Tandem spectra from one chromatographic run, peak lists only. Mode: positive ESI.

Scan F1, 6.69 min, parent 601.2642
- 82.065=726
- 83.108=817
- 101.061=962
- 133.085=835
- 137.131=744
- 148.964=708
- 183.064=799
- 195.091=654
- 203.145=744
- 270.972=781
- 277.207=672
- 286.971=654
- 289.187=944
- 290.216=817
- 293.133=763
- 303.122=654
- 304.229=672
- 305.169=781
- 310.173=763
- 328.878=635
- 333.121=908
- 333.206=817
- 336.994=763
- 343.039=744
- 348.999=744
- 349.196=908
- 366.983=690
- 387.160=654
- 388.128=708
- 421.290=635
- 511.342=635
- 540.038=708
- 544.353=726
- 553.371=944
- 555.287=999
- 581.214=654

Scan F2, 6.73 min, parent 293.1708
- 105.071=957
- 111.037=234
- 116.985=957
- 131.002=701
- 136.068=850
- 136.933=850
- 139.094=850
- 153.122=999
- 160.129=957
- 162.825=340
- 162.934=999
- 164.981=531
- 166.983=319
- 180.069=872
- 180.951=978
- 181.117=553
- 189.061=744
- 189.141=446
- 210.888=106
- 223.030=850
- 229.023=850
- 247.111=850
- 256.191=786
- 259.092=553
- 291.289=978

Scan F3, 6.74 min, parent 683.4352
- 142.046=95
- 179.106=81
- 183.064=61
- 224.158=67
- 248.132=61
- 248.923=53
- 267.264=72
- 271.110=73
- 285.153=56
- 292.990=75
- 317.160=61
- 323.150=63
- 323.178=66
- 331.221=55
- 357.141=56
- 368.125=77
- 376.230=73
- 389.231=56
- 389.274=97
- 391.204=80
- 397.195=66
- 404.059=67
- 405.152=61
- 412.840=56
- 415.189=58
- 419.169=55
- 420.204=66
- 421.262=66
- 466.991=67
- 479.290=58
- 501.284=55
- 579.274=69
- 582.771=59
- 601.259=59
- 602.265=56
- 683.433=999

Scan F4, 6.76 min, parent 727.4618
- 113.092=71
- 175.093=106
- 189.130=117
- 256.287=77
- 269.154=88
- 275.169=86
- 335.189=88
- 336.228=121
- 337.155=90
- 343.021=104
- 353.203=95
- 354.937=93
- 379.848=79
- 388.273=86
- 389.219=71
- 392.341=117
- 406.138=95
- 407.202=77
- 419.177=101
- 419.209=99
- 421.237=119
- 432.119=84
- 434.244=71
- 435.157=79
- 481.148=75
- 489.703=101
- 503.975=79
- 519.077=106
- 536.470=75
- 551.304=75
- 595.238=82
- 603.751=139
- 644.322=88
- 708.389=99
- 724.486=73
- 727.460=999

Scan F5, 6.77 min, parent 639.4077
- 109.064=54
- 121.118=70
- 166.092=61
- 220.109=70
- 229.162=54
- 246.955=53
- 250.187=50
- 266.964=55
- 282.993=58
- 287.308=61
- 291.157=53
- 299.213=59
- 312.066=59
- 313.210=51
- 315.189=54
- 323.143=62
- 342.198=68
- 358.142=53
- 363.245=58
- 372.295=71
- 377.200=67
- 438.214=53
- 461.194=51
- 462.259=58
- 468.200=53
- 475.177=57
- 497.233=59
- 498.832=57
- 540.025=55
- 548.424=63
- 549.348=88
- 580.591=57
- 595.242=87
- 601.294=71
- 636.419=66
- 639.407=999

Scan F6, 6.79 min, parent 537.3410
- 119.085=244
- 133.136=329
- 135.083=272
- 184.069=255
- 187.055=307
- 196.074=210
- 224.880=278
- 235.124=221
- 236.153=267
- 239.206=238
- 242.276=210
- 243.126=221
- 251.107=335
- 252.942=250
- 265.030=250
- 282.852=244
- 291.130=250
- 293.170=999
- 315.192=216
- 358.090=233
- 367.216=216
- 371.162=318
- 393.993=278
- 395.156=272
- 403.223=250
- 421.446=221
- 426.749=216
- 430.825=233
- 440.262=227
- 444.839=216
- 455.208=244
- 474.297=250
- 499.276=221
- 507.264=210
- 534.319=244
- 537.343=500

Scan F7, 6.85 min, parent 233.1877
- 98.973=268
- 103.055=325
- 105.067=244
- 115.056=309
- 117.066=333
- 119.085=325
- 120.949=276
- 133.101=252
- 134.102=292
- 135.056=366
- 136.996=414
- 142.989=398
- 144.086=309
- 145.077=406
- 160.086=341
- 167.032=106
- 173.092=292
- 175.114=439
- 177.130=447
- 178.037=430
- 179.069=130
- 189.124=114
- 190.894=447
- 198.007=300
- 198.929=325
- 199.084=341
- 201.125=309
- 203.133=366
- 216.926=325
- 217.155=999
- 218.156=357
- 223.024=325
- 233.188=617

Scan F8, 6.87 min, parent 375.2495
- 97.020=255
- 107.082=372
- 109.060=241
- 117.065=241
- 122.105=408
- 124.037=314
- 135.044=306
- 141.084=248
- 147.076=270
- 151.078=241
- 161.057=387
- 161.123=292
- 163.076=314
- 167.035=314
- 189.018=262
- 193.161=357
- 195.063=401
- 198.013=262
- 199.053=255
- 204.894=365
- 207.047=379
- 207.259=328
- 215.018=299
- 260.153=284
- 270.979=379
- 275.166=387
- 279.185=401
- 283.264=365
- 284.270=350
- 289.146=277
- 319.215=241
- 336.297=255
- 350.925=387
- 354.240=277
- 373.211=248
- 375.248=999

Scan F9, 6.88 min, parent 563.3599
- 137.117=116
- 149.020=98
- 164.924=98
- 173.132=106
- 197.193=108
- 207.050=126
- 215.121=98
- 221.046=106
- 235.142=133
- 258.282=103
- 265.104=131
- 270.318=106
- 278.146=128
- 286.308=121
- 291.191=141
- 291.225=111
- 292.200=116
- 293.038=113
- 293.170=999
- 294.175=543
- 294.238=106
- 296.945=123
- 315.188=101
- 335.123=113
- 345.291=108
- 346.039=106
- 370.799=123
- 377.269=123
- 388.297=166
- 396.176=133
- 480.367=111
- 483.789=113
- 507.363=123
- 515.306=126
- 560.360=111
- 561.372=164

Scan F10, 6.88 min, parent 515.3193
- 205.085=119
- 211.094=102
- 235.154=105
- 236.141=102
- 237.151=125
- 245.150=108
- 247.095=111
- 249.186=182
- 250.168=150
- 258.270=159
- 259.108=102
- 268.296=102
- 270.316=114
- 275.113=119
- 284.095=125
- 293.171=105
- 305.178=108
- 309.172=119
- 315.194=102
- 328.828=111
- 331.218=196
- 342.100=116
- 345.129=139
- 345.280=131
- 365.285=156
- 370.906=102
- 372.187=108
- 378.168=119
- 378.844=111
- 385.189=105
- 400.180=108
- 423.872=114
- 435.269=111
- 483.128=105
- 485.216=114
- 515.316=999

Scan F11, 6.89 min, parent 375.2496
- 94.038=397
- 107.031=288
- 109.077=282
- 122.033=256
- 128.062=275
- 131.079=320
- 150.130=307
- 152.154=282
- 175.030=243
- 175.146=256
- 190.919=218
- 194.927=288
- 219.171=230
- 223.101=218
- 226.761=218
- 227.205=237
- 231.073=314
- 243.091=250
- 262.112=256
- 263.125=256
- 263.199=243
- 265.182=237
- 271.035=256
- 277.170=275
- 281.839=288
- 287.145=269
- 289.153=282
- 291.191=224
- 292.306=365
- 298.855=340
- 315.143=224
- 315.197=301
- 335.181=352
- 339.275=230
- 373.213=288
- 375.251=999

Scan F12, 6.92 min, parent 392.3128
- 112.992=504
- 145.098=294
- 158.040=327
- 177.016=285
- 177.087=319
- 185.127=311
- 197.914=336
- 203.091=479
- 204.102=344
- 205.062=361
- 207.030=336
- 211.047=386
- 214.173=420
- 215.135=386
- 220.945=353
- 221.111=311
- 223.104=386
- 224.048=378
- 235.172=361
- 235.884=344
- 263.121=277
- 271.064=344
- 276.975=395
- 279.192=285
- 293.177=453
- 294.122=403
- 294.166=361
- 294.894=470
- 314.059=285
- 331.167=285
- 351.197=277
- 353.202=285
- 375.362=302
- 389.243=445
- 390.241=294
- 392.311=999

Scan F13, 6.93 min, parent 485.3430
- 93.068=377
- 133.087=424
- 137.132=377
- 164.796=443
- 165.085=405
- 195.094=500
- 205.127=405
- 211.091=368
- 214.112=368
- 234.124=452
- 260.172=509
- 270.174=377
- 270.321=396
- 286.313=424
- 301.134=434
- 302.157=349
- 305.157=349
- 305.296=528
- 306.859=405
- 309.137=405
- 313.275=754
- 314.277=396
- 329.850=434
- 340.842=452
- 364.863=405
- 371.182=377
- 371.221=358
- 378.809=443
- 401.155=999
- 429.215=396
- 429.261=358
- 436.857=396
- 444.238=368
- 447.201=500
- 458.241=358
- 466.204=349

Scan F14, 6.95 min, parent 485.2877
- 116.066=182
- 132.989=182
- 155.007=237
- 155.109=178
- 165.089=199
- 166.089=216
- 178.114=190
- 193.078=182
- 205.127=178
- 212.023=233
- 233.110=186
- 235.132=203
- 248.204=229
- 270.312=334
- 275.137=190
- 288.921=190
- 291.229=250
- 302.146=190
- 304.229=212
- 313.188=203
- 313.275=999
- 319.173=224
- 359.209=182
- 396.921=237
- 401.175=182
- 405.019=182
- 406.250=186
- 419.193=207
- 420.396=229
- 446.870=186
- 453.515=237
- 455.254=195
- 471.301=207
- 479.215=186
- 480.301=182
- 483.245=377

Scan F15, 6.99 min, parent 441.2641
- 107.090=242
- 113.102=201
- 123.039=211
- 123.114=304
- 133.083=221
- 142.946=227
- 165.084=350
- 179.130=227
- 181.117=221
- 183.099=242
- 193.194=293
- 195.090=227
- 223.074=237
- 232.882=227
- 249.132=216
- 263.124=206
- 271.152=211
- 277.137=227
- 279.152=268
- 291.238=216
- 316.191=283
- 327.182=237
- 349.192=242
- 358.300=232
- 369.255=221
- 371.166=211
- 371.239=237
- 375.238=237
- 383.152=268
- 411.017=221
- 413.233=211
- 425.302=206
- 438.260=484
- 439.218=232
- 439.506=268
- 441.262=999

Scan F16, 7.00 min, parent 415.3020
- 99.080=705
- 121.043=940
- 121.067=808
- 123.132=661
- 135.113=588
- 139.107=705
- 155.049=647
- 164.983=588
- 165.082=661
- 166.929=749
- 171.058=632
- 211.044=808
- 212.069=573
- 239.144=852
- 248.944=544
- 255.856=838
- 257.144=647
- 261.055=764
- 263.156=647
- 264.171=558
- 269.154=735
- 271.041=558
- 287.318=602
- 289.146=661
- 293.129=602
- 294.159=573
- 297.274=632
- 323.006=661
- 323.790=661
- 332.239=661
- 356.355=882
- 359.227=647
- 362.016=617
- 387.218=808
- 394.296=632
- 415.305=999

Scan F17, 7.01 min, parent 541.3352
- 150.963=116
- 167.101=122
- 190.094=136
- 209.137=136
- 218.076=139
- 219.179=116
- 232.910=136
- 249.026=119
- 259.082=131
- 262.176=125
- 270.314=787
- 271.317=128
- 271.887=142
- 272.002=145
- 275.195=136
- 279.158=160
- 286.304=157
- 315.190=151
- 322.892=157
- 334.128=136
- 334.915=134
- 345.239=125
- 363.252=128
- 377.292=154
- 379.216=134
- 381.191=128
- 399.932=148
- 407.165=180
- 445.291=119
- 479.337=122
- 494.502=131
- 507.290=131
- 538.559=134
- 539.280=192
- 539.344=125
- 541.332=999

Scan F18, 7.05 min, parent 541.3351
- 108.089=97
- 149.017=95
- 149.141=87
- 150.091=99
- 165.986=93
- 179.074=89
- 197.041=83
- 208.102=93
- 226.952=89
- 235.133=87
- 244.178=91
- 249.239=85
- 250.139=91
- 261.149=93
- 263.124=97
- 269.131=103
- 270.029=107
- 270.183=83
- 270.312=999
- 271.316=322
- 272.318=95
- 283.183=83
- 286.305=153
- 291.238=89
- 301.135=229
- 302.141=87
- 307.197=95
- 311.208=89
- 315.188=105
- 319.137=89
- 320.849=107
- 361.149=91
- 391.712=101
- 407.980=97
- 431.308=97
- 541.333=429

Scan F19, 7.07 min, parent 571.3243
- 121.065=380
- 136.049=124
- 165.093=124
- 177.108=157
- 209.118=148
- 211.834=133
- 249.051=145
- 269.291=136
- 270.310=332
- 271.311=154
- 277.147=124
- 279.148=269
- 291.154=136
- 291.230=217
- 293.126=124
- 293.168=734
- 294.177=130
- 297.241=187
- 301.137=999
- 302.141=178
- 303.142=139
- 307.110=133
- 311.106=142
- 316.182=136
- 319.265=151
- 335.914=157
- 365.026=124
- 377.288=124
- 385.001=145
- 419.184=133
- 421.000=184
- 426.383=127
- 457.291=133
- 492.844=127
- 539.183=127
- 568.341=178

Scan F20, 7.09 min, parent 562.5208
- 111.046=117
- 145.077=101
- 177.087=101
- 206.115=92
- 223.985=110
- 226.948=104
- 232.176=97
- 235.145=92
- 237.136=106
- 255.122=99
- 270.313=999
- 271.316=301
- 284.329=97
- 286.308=97
- 291.230=168
- 293.130=92
- 293.169=601
- 294.168=301
- 309.228=113
- 318.835=101
- 319.162=94
- 319.226=104
- 320.169=104
- 321.246=106
- 349.171=94
- 374.422=99
- 393.961=101
- 396.826=120
- 417.048=101
- 447.302=120
- 453.079=97
- 473.153=113
- 475.302=97
- 495.304=110
- 503.296=108
- 505.283=104

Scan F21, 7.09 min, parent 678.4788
- 54.980=500
- 127.149=559
- 133.086=702
- 134.116=547
- 155.178=571
- 161.097=500
- 165.088=630
- 174.883=666
- 209.106=511
- 235.130=559
- 248.091=642
- 265.156=523
- 270.314=999
- 288.916=535
- 289.217=488
- 291.224=904
- 349.174=595
- 350.174=488
- 353.659=690
- 363.272=500
- 389.231=500
- 394.056=511
- 401.885=476
- 403.183=547
- 405.155=749
- 408.327=642
- 411.337=511
- 418.224=535
- 422.897=571
- 531.736=595
- 534.176=642
- 535.322=547
- 553.048=654
- 561.359=583
- 576.345=511
- 661.454=511

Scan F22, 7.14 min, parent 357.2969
- 99.060=586
- 107.084=643
- 111.077=480
- 113.094=384
- 123.084=336
- 135.116=480
- 136.112=500
- 149.132=413
- 152.141=394
- 153.085=221
- 159.115=355
- 168.006=375
- 172.080=413
- 189.042=471
- 193.108=327
- 198.046=365
- 205.008=384
- 224.098=480
- 235.087=403
- 241.137=346
- 242.955=298
- 248.078=413
- 253.116=288
- 255.007=221
- 260.121=500
- 265.081=471
- 270.884=500
- 273.992=346
- 284.317=451
- 295.123=298
- 313.195=307
- 315.206=375
- 341.040=394
- 355.236=336
- 355.268=999
- 357.292=144

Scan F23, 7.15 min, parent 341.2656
- 91.048=303
- 97.101=280
- 105.030=265
- 109.093=235
- 110.060=235
- 110.118=348
- 119.084=272
- 123.112=257
- 129.020=295
- 129.054=462
- 137.089=272
- 138.999=363
- 157.013=303
- 171.115=250
- 179.106=250
- 194.949=431
- 198.221=598
- 199.038=257
- 203.057=333
- 207.067=250
- 207.104=257
- 209.085=356
- 219.171=340
- 226.140=348
- 240.226=280
- 241.223=288
- 243.072=280
- 271.126=288
- 300.074=295
- 302.849=303
- 311.366=363
- 323.228=310
- 325.217=295
- 326.338=295
- 335.177=333
- 341.264=999

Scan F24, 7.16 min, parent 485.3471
- 81.115=445
- 104.104=478
- 115.071=445
- 121.065=608
- 134.086=478
- 135.085=423
- 139.075=413
- 141.048=608
- 165.093=434
- 172.985=434
- 173.008=467
- 176.994=521
- 181.082=532
- 186.968=423
- 188.979=445
- 196.087=423
- 197.083=423
- 228.120=434
- 236.145=532
- 242.288=423
- 247.205=999
- 263.127=456
- 283.166=434
- 286.303=445
- 292.237=423
- 294.159=489
- 305.132=434
- 314.223=510
- 341.900=489
- 350.201=597
- 367.204=423
- 371.212=413
- 419.172=445
- 427.313=489
- 427.394=413
- 456.287=434

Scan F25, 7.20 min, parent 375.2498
- 105.069=191
- 107.082=150
- 119.085=139
- 127.034=132
- 135.113=188
- 139.073=157
- 142.057=153
- 145.101=132
- 147.112=132
- 149.088=136
- 159.110=139
- 180.096=240
- 181.032=150
- 189.037=132
- 245.131=153
- 249.107=143
- 251.047=139
- 251.110=171
- 252.145=146
- 269.213=174
- 275.136=202
- 289.891=171
- 307.155=369
- 308.168=219
- 310.152=174
- 313.160=157
- 313.195=174
- 315.185=167
- 316.199=146
- 319.186=150
- 325.159=139
- 325.192=219
- 331.155=150
- 336.158=160
- 373.198=146
- 375.248=999

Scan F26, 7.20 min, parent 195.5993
- 106.985=237
- 111.975=259
- 115.002=302
- 120.940=230
- 121.048=510
- 121.096=352
- 126.968=381
- 131.004=316
- 135.097=431
- 136.926=331
- 138.079=367
- 138.961=661
- 142.074=251
- 145.012=251
- 147.078=539
- 147.115=367
- 148.928=273
- 156.080=568
- 156.972=467
- 159.073=316
- 160.033=244
- 163.089=395
- 165.083=381
- 167.065=338
- 170.104=410
- 172.099=338
- 173.008=237
- 174.972=431
- 175.049=223
- 177.085=999
- 184.092=467
- 187.115=352
- 190.957=367
- 193.100=395
- 193.989=266

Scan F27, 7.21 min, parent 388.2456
- 95.050=447
- 99.054=333
- 109.062=325
- 119.085=310
- 121.102=325
- 123.112=333
- 125.057=356
- 129.034=356
- 133.097=371
- 134.035=348
- 148.113=605
- 149.100=348
- 154.033=401
- 159.100=394
- 166.125=409
- 167.100=333
- 167.119=386
- 176.032=303
- 176.105=318
- 177.108=333
- 183.129=394
- 194.115=643
- 197.892=431
- 216.103=613
- 219.177=379
- 220.898=424
- 233.023=340
- 237.176=310
- 269.190=310
- 276.118=999
- 276.942=325
- 301.994=439
- 309.046=356
- 373.202=325
- 385.294=583
- 386.282=522

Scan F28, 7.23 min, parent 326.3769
- 107.082=333
- 109.100=359
- 111.100=401
- 119.084=982
- 120.085=324
- 123.075=213
- 133.099=393
- 135.085=384
- 147.114=376
- 150.045=452
- 153.019=290
- 154.168=418
- 155.012=333
- 164.950=248
- 168.037=333
- 170.011=376
- 181.082=248
- 184.200=273
- 184.957=504
- 186.215=666
- 187.221=265
- 201.057=273
- 209.116=393
- 213.123=290
- 228.036=563
- 251.144=290
- 251.914=324
- 256.264=435
- 256.828=333
- 273.893=299
- 276.902=248
- 284.317=359
- 286.304=324
- 297.168=299
- 310.177=273
- 326.378=999

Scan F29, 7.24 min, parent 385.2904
- 105.069=150
- 107.099=147
- 109.067=133
- 113.056=168
- 119.089=143
- 121.100=227
- 125.063=182
- 125.130=161
- 133.076=147
- 142.974=178
- 148.112=157
- 149.099=276
- 149.128=171
- 151.109=147
- 153.014=129
- 153.054=286
- 153.090=129
- 158.125=161
- 164.148=157
- 166.128=129
- 167.122=154
- 168.108=136
- 175.032=157
- 176.110=140
- 181.046=304
- 185.117=161
- 194.118=248
- 198.186=133
- 212.125=182
- 213.111=154
- 217.119=140
- 254.143=175
- 277.124=129
- 284.330=154
- 329.159=143
- 385.286=999

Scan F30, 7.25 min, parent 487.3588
- 85.998=106
- 121.061=92
- 143.077=131
- 158.960=102
- 176.079=95
- 181.031=90
- 182.053=95
- 194.044=120
- 197.014=97
- 225.076=111
- 233.031=92
- 248.219=92
- 263.192=102
- 276.951=92
- 293.163=90
- 305.104=95
- 315.970=90
- 316.171=92
- 317.099=97
- 319.905=90
- 325.849=92
- 350.257=90
- 363.192=95
- 365.144=99
- 365.190=115
- 366.141=104
- 384.138=92
- 402.172=92
- 406.286=113
- 414.244=99
- 419.177=104
- 426.263=92
- 428.283=95
- 485.247=92
- 485.354=97
- 487.361=999

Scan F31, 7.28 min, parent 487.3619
- 99.102=96
- 113.062=203
- 133.067=112
- 164.830=107
- 176.993=161
- 179.061=133
- 184.032=161
- 193.211=151
- 195.005=112
- 205.139=133
- 205.167=117
- 211.088=146
- 235.130=146
- 261.107=114
- 264.201=140
- 295.185=101
- 297.150=122
- 302.184=138
- 305.132=122
- 314.250=104
- 315.199=96
- 349.193=130
- 352.866=122
- 369.191=133
- 377.234=138
- 387.285=99
- 395.883=112
- 400.251=104
- 401.163=101
- 419.174=200
- 429.884=109
- 438.185=130
- 442.198=109
- 445.267=122
- 473.330=114
- 487.359=999

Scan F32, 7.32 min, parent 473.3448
- 115.075=122
- 165.096=168
- 170.102=134
- 174.117=143
- 175.128=125
- 186.109=192
- 200.200=134
- 202.120=119
- 207.070=143
- 227.142=122
- 231.058=128
- 242.924=116
- 245.228=158
- 261.217=119
- 277.180=152
- 277.990=119
- 281.184=122
- 287.224=122
- 289.136=131
- 291.201=134
- 292.095=134
- 294.887=128
- 297.257=119
- 302.209=149
- 309.130=140
- 311.051=128
- 340.210=128
- 360.172=137
- 385.232=119
- 387.315=119
- 388.336=158
- 423.278=152
- 441.332=134
- 471.164=122
- 471.306=219
- 473.338=999

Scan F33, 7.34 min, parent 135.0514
- 93.056=284
- 109.112=64
- 121.087=999
- 122.090=348
- 123.982=129

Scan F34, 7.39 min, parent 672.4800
- 123.075=112
- 135.125=115
- 136.078=105
- 137.059=102
- 163.066=120
- 187.020=105
- 193.131=120
- 217.151=112
- 236.199=132
- 276.201=125
- 281.094=115
- 293.135=105
- 299.365=117
- 319.226=187
- 333.278=135
- 348.216=135
- 349.177=912
- 350.178=344
- 363.223=97
- 371.163=102
- 376.250=137
- 384.904=97
- 386.186=97
- 388.245=232
- 390.256=97
- 391.315=142
- 395.234=122
- 401.252=97
- 405.162=207
- 407.306=102
- 499.081=110
- 589.464=100
- 595.330=105
- 669.419=140
- 670.505=125
- 672.478=999

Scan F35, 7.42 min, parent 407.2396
- 123.040=862
- 123.108=643
- 145.989=547
- 149.088=629
- 152.083=575
- 158.960=479
- 168.957=492
- 187.148=465
- 223.093=684
- 232.130=575
- 235.121=534
- 244.222=602
- 273.143=506
- 277.111=465
- 278.142=698
- 285.177=465
- 289.136=465
- 293.174=492
- 309.211=602
- 311.128=575
- 321.203=492
- 325.232=534
- 327.170=766
- 331.160=643
- 331.196=547
- 332.338=492
- 344.227=616
- 347.260=616
- 362.260=534
- 365.186=575
- 373.233=506
- 387.196=520
- 404.279=492
- 405.202=999
- 405.237=561
- 405.288=643

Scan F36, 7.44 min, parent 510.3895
- 104.106=717
- 105.106=330
- 124.994=354
- 147.078=362
- 152.989=346
- 158.967=435
- 161.140=338
- 169.047=387
- 175.130=411
- 179.047=427
- 182.048=346
- 182.096=354
- 184.073=999
- 185.112=338
- 190.127=362
- 226.222=330
- 239.129=387
- 240.090=387
- 251.116=362
- 267.146=346
- 267.187=379
- 277.134=419
- 285.099=354
- 291.150=362
- 295.219=354
- 309.088=322
- 318.156=370
- 342.262=451
- 427.164=387
- 438.347=403
- 440.224=330
- 456.747=362
- 507.328=411
- 508.331=467
- 508.370=395
- 510.385=878

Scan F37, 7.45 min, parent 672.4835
- 165.083=62
- 173.090=69
- 185.184=76
- 193.086=78
- 231.161=62
- 235.123=70
- 251.122=72
- 262.167=61
- 270.141=70
- 293.184=88
- 305.094=75
- 315.192=75
- 333.231=67
- 335.170=64
- 347.184=70
- 348.301=69
- 349.118=69
- 349.175=999
- 349.245=88
- 350.184=207
- 361.268=114
- 365.277=70
- 376.326=73
- 397.179=64
- 399.857=82
- 417.816=69
- 419.209=69
- 421.314=110
- 427.205=61
- 497.175=64
- 551.794=67
- 555.334=72
- 559.884=91
- 575.948=87
- 670.076=85
- 672.480=305

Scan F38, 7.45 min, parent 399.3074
- 103.053=75
- 105.067=72
- 107.084=73
- 114.093=68
- 129.054=81
- 133.065=72
- 139.000=72
- 145.096=64
- 146.078=68
- 147.133=87
- 149.058=65
- 169.847=65
- 170.970=65
- 175.069=64
- 176.077=65
- 188.154=67
- 201.057=67
- 209.137=68
- 213.021=70
- 215.018=64
- 227.057=65
- 227.171=68
- 261.159=70
- 263.166=64
- 270.999=68
- 280.120=72
- 286.308=112
- 290.199=79
- 295.150=81
- 302.200=65
- 307.135=65
- 311.233=65
- 311.291=109
- 338.201=64
- 349.367=70
- 399.308=999

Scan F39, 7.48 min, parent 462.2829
- 152.073=534
- 163.079=458
- 171.069=381
- 179.071=366
- 202.121=549
- 205.082=404
- 208.131=587
- 209.117=404
- 224.927=404
- 226.160=374
- 248.126=343
- 261.108=427
- 267.137=351
- 279.189=534
- 291.229=351
- 294.074=389
- 299.185=381
- 309.235=343
- 321.849=389
- 326.011=366
- 337.115=343
- 343.190=999
- 344.175=602
- 344.200=442
- 349.158=366
- 351.342=412
- 352.705=351
- 361.200=366
- 397.163=343
- 403.319=366
- 419.187=343
- 419.238=374
- 419.295=359
- 451.194=389
- 459.347=389
- 462.284=823

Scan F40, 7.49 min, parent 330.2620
- 92.059=908
- 98.023=863
- 99.042=424
- 99.890=318
- 111.071=651
- 115.043=711
- 129.063=197
- 149.023=484
- 156.097=651
- 163.071=575
- 175.006=409
- 175.041=999
- 177.087=605
- 178.010=530
- 181.088=787
- 183.116=590
- 191.106=605
- 200.057=500
- 202.041=484
- 205.107=605
- 208.040=741
- 213.952=91
- 224.092=681
- 225.038=545
- 229.150=787
- 235.203=333
- 248.160=575
- 276.161=530
- 280.171=787
- 282.146=166
- 294.911=439
- 311.922=91

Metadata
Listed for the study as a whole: Acropora, Porites
Instrument: maXis
Study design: Coral holobionts on remote reef islands were sampled along transects across the interface with competing algae or other corals. Samples A to E run from coral, through the interaction zone, into the competitor. The study tests how self versus non-self interactions change the coral metabolome.
Material: coral or algae tissue disc
Extract: 70% methanol
Transect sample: D
Method: maXis qTOF positive mode
Setting: Millennium island
Title: Southern Line Islands Coral Interactions metabolome
